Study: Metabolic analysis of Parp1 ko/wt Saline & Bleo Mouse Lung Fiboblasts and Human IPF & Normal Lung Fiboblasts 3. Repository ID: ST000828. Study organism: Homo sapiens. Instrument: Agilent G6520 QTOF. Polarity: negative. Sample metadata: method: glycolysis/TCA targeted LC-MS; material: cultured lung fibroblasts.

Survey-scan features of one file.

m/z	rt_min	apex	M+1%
481.007	17.21	7.5e2	-
496.979	17.21	6.3e2	-
168.983	17.23	1.2e3	-
281.247	17.23	1.1e3	-
349.056	17.23	7.7e2	-
142.020	17.23	6.2e2	-
401.022	17.24	1.0e3	-
235.990	17.24	1.0e3	-
190.019	17.24	6.5e2	-
323.001	17.26	1.3e3	-
319.041	17.26	1.2e3	-
121.033	17.26	6.8e2	-
356.050	17.26	6.5e2	-
426.981	17.28	6.7e2	-
583.065	17.29	1.2e3	-
314.965	17.29	1.2e3	-
431.031	17.29	9.1e2	-
384.974	17.31	1.2e3	-
338.976	17.31	1.0e3	-
156.986	17.31	8.9e2	-
364.946	17.31	7.5e2	-
375.024	17.31	7.2e2	-
437.059	17.31	6.0e2	-
343.017	17.33	9.4e2	-
357.082	17.33	9.2e2	-
399.010	17.33	8.1e2	-
549.058	17.33	7.8e2	-
223.020	17.33	6.3e2	-
1080.010	17.34	6.5e2	-
557.009	17.34	6.0e2	-
198.998	17.36	1.5e3	-
270.964	17.36	1.4e3	-
386.998	17.36	1.2e3	-
404.040	17.36	1.1e3	33
334.953	17.36	8.3e2	-
235.180	17.36	7.0e2	-
340.995	17.36	6.0e2	-
394.943	17.38	1.5e3	-
302.534	17.38	1.3e3	-
118.941	17.38	1.2e3	-
